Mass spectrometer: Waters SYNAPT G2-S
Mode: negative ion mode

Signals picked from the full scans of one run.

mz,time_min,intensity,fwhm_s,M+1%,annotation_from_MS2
459.222,6.82,1.1e4,16,23,
441.175,6.82,8.1e3,20,-,
271.154,6.82,7.9e3,29,17,
592.347,6.82,7.3e3,24,-,
519.315,6.82,6.6e3,16,-,
438.158,6.82,5.3e3,16,-,
515.285,6.82,4.1e3,29,-,
455.227,6.82,2.6e3,37,31,
552.245,6.82,2.5e3,46,31,
566.262,6.82,2.5e3,16,-,
391.233,6.82,2.3e3,17,-,
293.138,6.82,2.3e3,70,-,
449.178,6.82,2.2e3,34,-,
331.176,6.90,2.3e6,17,-,
567.315,6.90,3.3e5,13,-,
415.196,6.90,4.0e4,25,21,
509.274,6.90,2.2e4,17,-,
565.300,6.90,1.7e4,29,36,
367.139,6.90,9.4e3,16,-,
287.611,6.90,6.8e3,20,33,
302.143,6.90,6.5e3,13,-,
467.263,6.90,5.9e3,25,-,
313.165,6.90,5.4e3,17,-,
239.129,6.90,4.0e3,17,-,
333.155,6.90,3.3e3,20,-,
461.238,6.96,6.2e4,17,23,
429.175,6.96,2.5e4,17,-,
483.220,6.96,9.2e3,20,-,
495.222,6.96,8.4e3,17,-,
213.149,6.96,7.9e3,29,-,
583.274,6.96,6.9e3,25,-,
431.227,6.96,5.9e3,25,-,
238.077,6.96,5.2e3,22,26,
511.217,6.96,5.2e3,13,-,
446.289,6.96,4.3e3,34,-,
497.201,6.96,4.2e3,17,-,
377.181,6.96,3.8e3,13,-,
641.351,6.96,3.7e3,41,-,
528.262,7.04,1.1e5,13,27,C26H42NO8S-
229.145,7.04,8.5e4,20,-,
367.158,7.04,5.5e4,17,-,
391.196,7.04,4.7e4,13,-,
550.244,7.04,1.7e4,17,30,
251.127,7.04,1.7e4,17,-,
369.154,7.04,1.3e4,17,22,
511.289,7.04,1.3e4,17,34,
539.284,7.04,1.1e4,13,-,
245.067,7.04,7.4e3,25,21,
407.279,7.04,6.9e3,32,-,
211.134,7.04,4.8e3,25,-,
419.191,7.04,4.0e3,37,-,
343.175,7.04,3.7e3,20,-,
499.253,7.04,2.2e3,53,-,
465.248,7.10,6.8e5,12,23,
417.212,7.10,2.2e5,17,19,
345.155,7.10,4.1e4,17,18,
533.235,7.10,3.4e4,12,26,
439.194,7.10,1.7e4,17,20,
627.373,7.10,1.3e4,17,44,
193.035,7.10,1.1e4,62,-,
625.356,7.10,9.1e3,17,34,
413.142,7.10,7.8e3,13,-,
169.123,7.10,6.4e3,20,-,
241.144,7.10,3.1e3,25,-,
437.141,7.10,2.8e3,25,-,
421.225,7.10,2.7e3,41,23,
378.100,7.18,1.8e5,16,18,C18H20NO6S-
298.144,7.18,3.0e4,17,18,
487.252,7.18,2.4e4,16,24,
224.061,7.18,1.6e4,25,19,
499.289,7.18,1.1e4,16,29,
509.236,7.18,9.7e3,20,32,
493.242,7.18,9.6e3,16,31,
405.263,7.18,6.7e3,24,29,
353.232,7.18,3.2e3,29,-,
369.173,7.24,3.4e5,17,-,
448.305,7.24,1.6e5,17,25,C26H42NO5-
471.241,7.24,3.9e4,25,27,
509.273,7.24,1.8e4,17,-,
516.291,7.24,1.5e4,20,35,
371.170,7.24,1.4e4,17,19,
607.346,7.24,8.5e3,17,36,
463.253,7.24,6.9e3,29,26,
493.223,7.24,3.0e3,41,-,
355.248,7.24,3.0e3,24,-,
489.268,7.30,6.2e4,15,25,
495.258,7.30,3.7e4,24,25,
511.252,7.30,2.2e4,15,31,
419.227,7.30,1.7e4,15,26,
410.199,7.30,1.3e4,24,-,
497.272,7.30,1.3e4,15,22,
443.227,7.30,1.1e4,15,26,
243.159,7.30,8.5e3,15,-,
553.294,7.30,7.5e3,20,-,
162.023,7.30,4.9e3,15,-,
563.245,7.30,4.7e3,24,34,
253.144,7.30,4.1e3,24,-,
349.201,7.30,2.9e3,15,-,
333.191,7.30,2.5e3,15,-,
357.190,7.30,2.5e3,20,-,
